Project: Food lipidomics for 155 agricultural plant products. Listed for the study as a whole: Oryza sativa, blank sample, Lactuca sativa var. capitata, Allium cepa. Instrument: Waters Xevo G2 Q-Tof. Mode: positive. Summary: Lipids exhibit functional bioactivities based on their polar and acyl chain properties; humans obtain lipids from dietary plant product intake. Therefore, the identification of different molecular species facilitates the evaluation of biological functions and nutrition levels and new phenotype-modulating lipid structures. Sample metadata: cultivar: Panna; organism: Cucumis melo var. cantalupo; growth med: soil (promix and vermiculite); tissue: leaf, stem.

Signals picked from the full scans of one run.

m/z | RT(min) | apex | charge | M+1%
615.403 | 1.77 | 6.8e2 | - | -
226.156 | 1.77 | 5.6e2 | - | -
619.431 | 1.77 | 1.1e3 | - | -
227.200 | 1.77 | 3.6e2 | - | -
556.445 | 1.77 | 3.5e2 | - | -
633.414 | 1.78 | 8.5e2 | - | -
600.419 | 1.78 | 8.1e2 | - | -
188.966 | 1.78 | 4.1e2 | - | -
776.478 | 1.78 | 3.5e2 | - | -
1033.537 | 1.79 | 5.3e2 | - | -
155.107 | 1.79 | 3.3e2 | - | -
583.419 | 1.79 | 8.0e2 | - | -
520.331 | 1.80 | 1.1e3 | - | -
174.125 | 1.80 | 7.3e2 | - | -
690.435 | 1.80 | 5.4e2 | - | -
620.429 | 1.80 | 4.3e2 | - | -
512.416 | 1.80 | 3.7e2 | - | -
784.484 | 1.81 | 6.3e2 | - | -
854.526 | 1.81 | 6.0e2 | - | -
367.266 | 1.81 | 5.7e2 | - | -
838.546 | 1.81 | 4.8e2 | - | -
174.134 | 1.81 | 4.1e2 | - | -
634.423 | 1.81 | 7.1e2 | - | -
672.424 | 1.81 | 7.1e2 | - | -
840.549 | 1.81 | 5.9e2 | 1 | 59
1033.057 | 1.81 | 4.5e2 | - | -
402.354 | 1.81 | 4.2e2 | - | -
199.173 | 1.81 | 6.1e2 | - | -
617.417 | 1.81 | 5.2e2 | - | -
1026.338 | 1.81 | 4.4e2 | - | -
620.413 | 1.82 | 1.0e3 | - | -
873.522 | 1.82 | 5.8e2 | - | -
349.252 | 1.82 | 5.4e2 | - | -
309.227 | 1.82 | 3.4e2 | - | -
872.537 | 1.83 | 1.5e3 | - | -
856.549 | 1.83 | 1.1e3 | - | -
574.367 | 1.83 | 1.0e3 | 1 | 56
585.430 | 1.83 | 9.3e2 | 1 | 52
873.559 | 1.83 | 4.0e2 | - | -
560.383 | 1.83 | 4.0e2 | - | -
281.247 | 1.83 | 4.0e2 | - | -
275.163 | 1.83 | 3.7e2 | - | -
170.130 | 1.84 | 7.2e2 | - | -
190.951 | 1.84 | 4.2e2 | - | -
560.353 | 1.85 | 5.9e2 | - | -
672.439 | 1.87 | 7.0e2 | - | -
181.122 | 1.87 | 4.3e2 | - | -
1022.821 | 1.87 | 6.3e2 | - | -
197.159 | 1.87 | 6.0e2 | - | -
1022.071 | 1.87 | 9.7e2 | 2 | 112
301.220 | 1.87 | 4.4e2 | - | -
784.530 | 1.87 | 4.3e2 | - | -
170.132 | 1.88 | 6.4e2 | - | -
297.084 | 1.88 | 5.9e2 | - | -
800.526 | 1.88 | 4.7e2 | - | -
227.202 | 1.88 | 4.6e2 | - | -
688.504 | 1.88 | 4.2e2 | - | -
1022.322 | 1.88 | 8.1e2 | - | -
1026.835 | 1.88 | 7.1e2 | - | -
857.565 | 1.88 | 5.4e2 | - | -
688.477 | 1.88 | 4.8e2 | - | -
583.425 | 1.88 | 4.6e2 | - | -
861.490 | 1.88 | 4.4e2 | - | -
723.435 | 1.88 | 3.9e2 | - | -
600.418 | 1.89 | 7.2e2 | - | -
614.240 | 1.89 | 6.9e2 | - | -
769.491 | 1.89 | 6.2e2 | - | -
761.392 | 1.89 | 4.1e2 | - | -
756.506 | 1.89 | 3.9e2 | - | -
772.504 | 1.89 | 3.9e2 | - | -
752.409 | 1.89 | 3.4e2 | - | -
561.370 | 1.90 | 1.6e3 | - | -
800.490 | 1.90 | 8.5e2 | - | -
213.185 | 1.90 | 4.1e2 | - | -
783.506 | 1.90 | 3.6e2 | - | -
672.423 | 1.90 | 4.2e2 | - | -
723.443 | 1.90 | 4.1e2 | - | -
241.216 | 1.90 | 3.6e2 | - | -
768.489 | 1.90 | 3.4e2 | - | -
855.535 | 1.90 | 3.4e2 | - | -
188.960 | 1.91 | 6.4e2 | - | -
309.229 | 1.91 | 4.2e2 | - | -
730.463 | 1.91 | 4.1e2 | - | -
181.127 | 1.91 | 4.4e2 | - | -
321.211 | 1.91 | 4.0e2 | - | -
207.159 | 1.91 | 3.5e2 | - | -
497.353 | 1.91 | 1.3e3 | - | -
782.491 | 1.91 | 9.3e2 | - | -
615.243 | 1.91 | 7.9e2 | 1 | 43
171.152 | 1.91 | 6.0e2 | - | -
854.515 | 1.91 | 5.9e2 | - | -
729.446 | 1.91 | 4.4e2 | - | -
129.104 | 1.91 | 4.0e2 | - | -
170.130 | 1.92 | 9.3e2 | - | -
755.479 | 1.92 | 8.5e2 | - | -
1027.327 | 1.92 | 4.0e2 | - | -
1002.594 | 1.92 | 1.2e3 | - | -
633.411 | 1.92 | 7.1e2 | - | -
772.487 | 1.92 | 5.7e2 | - | -
585.436 | 1.92 | 5.2e2 | - | -
781.393 | 1.92 | 3.5e2 | - | -
774.494 | 1.93 | 1.2e3 | 1 | 41
363.304 | 1.93 | 9.6e2 | - | -
616.414 | 1.93 | 6.7e2 | - | -
336.259 | 1.93 | 5.4e2 | - | -
802.503 | 1.93 | 5.4e2 | - | -
203.181 | 1.93 | 4.2e2 | - | -
765.406 | 1.93 | 3.8e2 | - | -
874.543 | 1.93 | 3.4e2 | - | -
147.932 | 1.93 | 1.0e3 | - | -
615.408 | 1.93 | 8.6e2 | - | -
583.417 | 1.93 | 8.4e2 | 1 | 47
760.466 | 1.93 | 8.0e2 | - | -
188.958 | 1.93 | 7.7e2 | - | -
856.547 | 1.93 | 7.0e2 | - | -
603.450 | 1.93 | 3.4e2 | - | -
1019.596 | 1.94 | 1.2e3 | 1 | 26
523.359 | 1.94 | 3.9e2 | - | -
1002.585 | 1.94 | 5.4e2 | 1 | 67
436.277 | 1.94 | 4.4e2 | - | -
855.514 | 1.94 | 3.8e2 | - | -
171.147 | 1.95 | 1.2e3 | - | -
600.421 | 1.95 | 1.0e3 | - | -
111.088 | 1.95 | 3.7e2 | - | -
1018.600 | 1.95 | 1.4e3 | - | -
747.424 | 1.95 | 7.7e2 | - | -
779.452 | 1.95 | 5.8e2 | 1 | 60
602.432 | 1.95 | 1.3e3 | - | -
149.932 | 1.95 | 1.1e3 | - | -
199.170 | 1.96 | 6.0e2 | - | -
319.281 | 1.96 | 4.2e2 | - | -
190.959 | 1.96 | 6.8e2 | - | -
646.472 | 1.96 | 4.2e2 | - | -
1000.585 | 1.96 | 4.0e2 | - | -
128.108 | 1.97 | 5.0e2 | - | -
301.217 | 1.97 | 4.3e2 | - | -
672.433 | 1.97 | 3.4e2 | - | -
786.505 | 1.97 | 4.6e2 | - | -
647.470 | 1.97 | 4.3e2 | - | -
181.123 | 1.97 | 4.0e2 | - | -
459.165 | 1.99 | 4.6e2 | - | -
1038.084 | 2.00 | 6.4e2 | - | -
376.274 | 2.00 | 6.2e2 | - | -
384.311 | 2.01 | 1.4e3 | - | -
617.419 | 2.01 | 1.2e3 | - | -
1036.570 | 2.01 | 7.5e2 | 2 | 103
199.172 | 2.01 | 6.8e2 | - | -
118.089 | 2.01 | 4.7e2 | - | -
690.511 | 2.01 | 4.4e2 | - | -
163.149 | 2.01 | 3.6e2 | - | -
1082.884 | 2.02 | 1.5e3 | 3 | 173
1036.831 | 2.02 | 8.6e2 | - | -
391.227 | 2.02 | 6.0e2 | - | -
391.274 | 2.02 | 5.8e2 | - | -
761.485 | 2.02 | 3.6e2 | - | -
1022.323 | 2.03 | 9.5e2 | - | -
581.403 | 2.03 | 5.3e2 | - | -
616.430 | 2.03 | 3.5e2 | - | -
1022.567 | 2.05 | 1.7e3 | 2 | 126
788.511 | 2.05 | 5.3e2 | - | -
692.459 | 2.05 | 4.6e2 | - | -
788.542 | 2.05 | 3.3e2 | - | -
181.129 | 2.05 | 7.0e2 | - | -
629.461 | 2.05 | 5.0e2 | - | -
629.445 | 2.06 | 6.4e2 | - | -
633.397 | 2.06 | 4.5e2 | - | -
583.407 | 2.06 | 1.3e3 | - | -
647.465 | 2.06 | 8.7e2 | - | -
169.133 | 2.06 | 6.8e2 | - | -
660.415 | 2.06 | 5.0e2 | - | -
691.402 | 2.07 | 9.5e2 | - | -
149.025 | 2.07 | 5.3e2 | - | -
660.429 | 2.07 | 5.0e2 | - | -
129.103 | 2.07 | 4.5e2 | - | -
585.428 | 2.07 | 6.6e2 | 1 | 61
128.111 | 2.08 | 6.0e2 | - | -
674.429 | 2.08 | 6.5e2 | - | -
687.466 | 2.08 | 5.8e2 | - | -
199.168 | 2.08 | 5.4e2 | - | -
692.409 | 2.08 | 5.3e2 | - | -
572.420 | 2.08 | 4.9e2 | 1 | 45
171.156 | 2.09 | 4.4e2 | - | -
522.358 | 2.09 | 4.0e2 | - | -
585.420 | 2.09 | 8.2e2 | - | -
584.415 | 2.09 | 6.8e2 | - | -
616.400 | 2.09 | 6.7e2 | - | -
633.426 | 2.09 | 4.2e2 | - | -
660.479 | 2.09 | 4.0e2 | - | -
675.424 | 2.09 | 3.7e2 | - | -
114.094 | 2.09 | 3.4e2 | - | -
812.499 | 2.10 | 1.5e3 | - | -
259.203 | 2.10 | 1.1e3 | - | -
583.415 | 2.10 | 1.1e3 | - | -
496.334 | 2.10 | 6.9e2 | - | -
889.528 | 2.10 | 6.1e2 | - | -
760.482 | 2.10 | 5.3e2 | - | -
688.489 | 2.10 | 4.4e2 | - | -
856.534 | 2.10 | 3.7e2 | - | -
718.463 | 2.10 | 1.1e3 | - | -
754.472 | 2.10 | 1.1e3 | - | -
610.204 | 2.10 | 8.1e2 | - | -
611.215 | 2.10 | 7.4e2 | - | -
674.444 | 2.10 | 6.5e2 | - | -
1026.330 | 2.10 | 4.0e2 | - | -
672.271 | 2.10 | 3.9e2 | - | -
269.205 | 2.10 | 3.9e2 | - | -
336.325 | 2.11 | 1.2e3 | - | -
603.429 | 2.11 | 7.1e2 | - | -
255.234 | 2.11 | 3.5e2 | - | -
1373.401 | 2.12 | 1.1e3 | - | -
742.459 | 2.12 | 7.0e2 | - | -
1035.065 | 2.12 | 5.4e2 | - | -
581.404 | 2.12 | 5.1e2 | - | -
1031.056 | 2.12 | 4.2e2 | - | -
794.481 | 2.12 | 3.8e2 | - | -
788.514 | 2.14 | 1.8e3 | - | -
1108.962 | 2.14 | 6.8e2 | - | -
804.517 | 2.14 | 6.8e2 | - | -
701.460 | 2.14 | 5.4e2 | - | -
1028.586 | 2.14 | 4.9e2 | - | -
829.519 | 2.15 | 1.4e3 | - | -
1377.097 | 2.15 | 9.3e2 | - | -
585.429 | 2.15 | 7.9e2 | - | -
1032.324 | 2.15 | 7.7e2 | - | -
770.454 | 2.15 | 7.6e2 | - | -
1377.434 | 2.15 | 5.3e2 | - | -
790.511 | 2.15 | 3.8e2 | - | -
802.561 | 2.15 | 3.5e2 | - | -
820.537 | 2.15 | 3.4e2 | - | -
787.495 | 2.17 | 1.5e3 | - | -
824.552 | 2.17 | 1.1e3 | - | -
147.934 | 2.17 | 9.8e2 | - | -
854.551 | 2.17 | 8.1e2 | - | -
843.498 | 2.17 | 8.0e2 | 1 | 53
700.451 | 2.17 | 6.9e2 | - | -
375.267 | 2.17 | 3.8e2 | - | -
352.309 | 2.17 | 3.6e2 | - | -
1194.635 | 2.19 | 1.7e3 | - | -
1077.888 | 2.19 | 1.5e3 | - | -
626.457 | 2.19 | 5.8e2 | - | -
545.382 | 2.19 | 4.1e2 | - | -
843.478 | 2.20 | 6.8e2 | - | -
702.478 | 2.20 | 3.8e2 | - | -
628.234 | 2.21 | 9.9e2 | - | -
588.363 | 2.21 | 9.8e2 | 1 | 35
512.329 | 2.21 | 5.5e2 | - | -
634.427 | 2.21 | 4.2e2 | - | -
181.122 | 2.21 | 4.2e2 | - | -
169.137 | 2.21 | 3.4e2 | - | -
190.959 | 2.22 | 8.5e2 | - | -
742.473 | 2.22 | 8.3e2 | 1 | 27
718.423 | 2.22 | 4.1e2 | - | -
802.519 | 2.23 | 5.0e2 | - | -
724.454 | 2.23 | 3.8e2 | - | -
758.498 | 2.25 | 1.0e3 | - | -
690.486 | 2.25 | 3.4e2 | - | -
1157.994 | 2.26 | 6.7e2 | - | -
704.488 | 2.26 | 5.2e2 | - | -
581.392 | 2.27 | 7.9e2 | - | -
1158.319 | 2.27 | 6.2e2 | - | -
300.291 | 2.27 | 4.1e2 | - | -
620.447 | 2.27 | 3.8e2 | - | -
690.500 | 2.28 | 4.6e2 | - | -
565.390 | 2.28 | 4.1e2 | - | -
188.960 | 2.29 | 7.1e2 | - | -
660.474 | 2.29 | 6.3e2 | - | -
185.119 | 2.30 | 8.5e2 | - | -
169.134 | 2.30 | 7.2e2 | - | -
763.455 | 2.30 | 5.5e2 | - | -
430.394 | 2.30 | 5.2e2 | - | -
650.437 | 2.30 | 4.7e2 | - | -
128.108 | 2.30 | 4.5e2 | - | -
572.436 | 2.30 | 3.7e2 | - | -
346.294 | 2.32 | 5.8e2 | - | -
311.246 | 2.32 | 3.5e2 | - | -
718.471 | 2.34 | 4.7e2 | - | -
660.461 | 2.34 | 3.7e2 | - | -
183.147 | 2.34 | 3.6e2 | - | -
529.380 | 2.35 | 1.3e3 | - | -
530.385 | 2.35 | 1.1e3 | - | -
593.274 | 2.35 | 9.2e2 | - | -
571.402 | 2.35 | 3.8e2 | - | -
582.400 | 2.35 | 3.5e2 | - | -
628.451 | 2.35 | 3.5e2 | - | -
772.498 | 2.36 | 7.6e2 | - | -
1082.875 | 2.36 | 5.9e2 | 1 | 81
740.491 | 2.36 | 5.8e2 | - | -
199.170 | 2.36 | 5.3e2 | - | -
690.509 | 2.36 | 5.1e2 | - | -
335.247 | 2.36 | 4.4e2 | - | -
767.504 | 2.36 | 3.6e2 | - | -
547.398 | 2.36 | 7.9e2 | - | -
689.488 | 2.36 | 3.4e2 | - | -
337.264 | 2.37 | 5.6e2 | - | -
169.132 | 2.37 | 4.1e2 | - | -
1268.347 | 2.38 | 1.6e3 | 1 | 47
1269.022 | 2.38 | 1.1e3 | - | -
630.453 | 2.38 | 7.6e2 | - | -
1083.211 | 2.38 | 6.7e2 | 1 | 41
678.436 | 2.38 | 5.5e2 | - | -
111.092 | 2.38 | 3.5e2 | - | -
951.519 | 2.39 | 1.5e3 | 2 | 75
951.755 | 2.39 | 1.1e3 | 2 | 109
951.263 | 2.39 | 5.7e2 | - | -
820.537 | 2.39 | 3.8e2 | - | -
702.458 | 2.39 | 3.8e2 | - | -
702.475 | 2.40 | 6.5e2 | - | -
1189.989 | 2.40 | 3.8e2 | 3 | 169
986.589 | 2.41 | 1.2e3 | 1 | 44
580.403 | 2.41 | 9.0e2 | - | -
580.390 | 2.42 | 1.3e3 | - | -
171.150 | 2.42 | 8.5e2 | - | -
525.368 | 2.42 | 7.3e2 | - | -
703.436 | 2.42 | 5.4e2 | - | -
786.483 | 2.42 | 3.7e2 | - | -
1003.604 | 2.42 | 3.5e2 | - | -
780.513 | 2.42 | 3.5e2 | - | -
1152.665 | 2.43 | 1.6e3 | 3 | 121
680.487 | 2.43 | 1.0e3 | - | -
560.411 | 2.43 | 6.8e2 | - | -
285.226 | 2.43 | 6.0e2 | - | -
1002.579 | 2.43 | 5.8e2 | - | -
680.480 | 2.44 | 1.5e3 | - | -
772.517 | 2.44 | 1.5e3 | 1 | 56
188.958 | 2.44 | 6.0e2 | - | -
149.027 | 2.44 | 5.4e2 | - | -
660.495 | 2.46 | 4.9e2 | - | -
646.452 | 2.46 | 4.8e2 | - | -
156.142 | 2.46 | 4.4e2 | - | -
371.103 | 2.46 | 4.3e2 | - | -
1077.546 | 2.47 | 8.4e2 | - | -
629.454 | 2.47 | 7.8e2 | - | -
643.470 | 2.47 | 3.7e2 | - | -
1078.551 | 2.48 | 1.5e3 | - | -
1083.216 | 2.48 | 6.7e2 | - | -
660.458 | 2.48 | 6.3e2 | - | -
814.539 | 2.50 | 3.5e2 | - | -
219.173 | 2.51 | 3.5e2 | - | -
282.280 | 2.53 | 1.1e3 | - | -
182.131 | 2.53 | 6.3e2 | - | -
629.463 | 2.53 | 6.0e2 | - | -
169.133 | 2.53 | 5.2e2 | - | -
509.364 | 2.53 | 3.4e2 | - | -
167.109 | 2.56 | 1.2e3 | - | -
678.486 | 2.56 | 6.0e2 | - | -
678.452 | 2.56 | 5.2e2 | - | -
636.428 | 2.59 | 1.2e3 | - | -
581.401 | 2.59 | 1.2e3 | - | -
167.106 | 2.59 | 1.2e3 | - | -
582.396 | 2.59 | 8.2e2 | - | -
864.535 | 2.59 | 6.0e2 | - | -
371.099 | 2.61 | 1.1e3 | - | -
678.473 | 2.61 | 8.2e2 | 1 | 36
619.414 | 2.61 | 5.3e2 | - | -
271.273 | 2.61 | 5.1e2 | - | -
643.453 | 2.61 | 4.2e2 | - | -
391.270 | 2.61 | 4.1e2 | - | -
812.522 | 2.61 | 4.0e2 | - | -
415.297 | 2.62 | 1.6e3 | - | -
567.426 | 2.62 | 1.3e3 | - | -
568.421 | 2.62 | 8.2e2 | 1 | 30
409.761 | 2.62 | 5.6e2 | - | -
659.462 | 2.62 | 5.2e2 | - | -
615.401 | 2.62 | 5.1e2 | - | -
627.462 | 2.62 | 4.6e2 | - | -
361.258 | 2.62 | 3.4e2 | - | -
1094.623 | 2.64 | 1.5e3 | - | -
427.778 | 2.64 | 1.4e3 | - | -
184.074 | 2.64 | 1.3e3 | - | -
418.772 | 2.64 | 1.2e3 | - | -
829.495 | 2.64 | 1.1e3 | - | -
846.499 | 2.64 | 8.9e2 | - | -
171.150 | 2.64 | 6.3e2 | - | -
207.164 | 2.64 | 5.4e2 | - | -
183.153 | 2.64 | 3.4e2 | - | -
608.284 | 2.66 | 1.4e3 | - | -
778.505 | 2.67 | 9.5e2 | - | -
568.428 | 2.67 | 3.7e2 | - | -
566.385 | 2.69 | 1.6e3 | - | -
644.471 | 2.69 | 3.5e2 | - | -
992.531 | 2.71 | 4.5e2 | - | -
211.170 | 2.72 | 1.0e3 | - | -
155.108 | 2.72 | 9.6e2 | - | -
605.446 | 2.72 | 8.2e2 | - | -
328.316 | 2.72 | 6.5e2 | - | -
992.572 | 2.72 | 5.9e2 | - | -
611.459 | 2.74 | 6.9e2 | - | -
989.604 | 2.74 | 4.7e2 | - | -
335.243 | 2.74 | 4.0e2 | - | -
968.591 | 2.76 | 1.8e3 | 1 | 35
170.131 | 2.76 | 8.5e2 | - | -
643.463 | 2.78 | 3.8e2 | - | -
805.534 | 2.79 | 1.7e3 | - | -
615.408 | 2.79 | 4.8e2 | - | -
190.959 | 2.82 | 9.7e2 | - | -
689.484 | 2.82 | 6.0e2 | - | -
1102.944 | 2.82 | 5.8e2 | - | -
795.553 | 2.82 | 4.9e2 | - | -
758.464 | 2.82 | 4.6e2 | - | -
429.285 | 2.85 | 9.9e2 | - | -
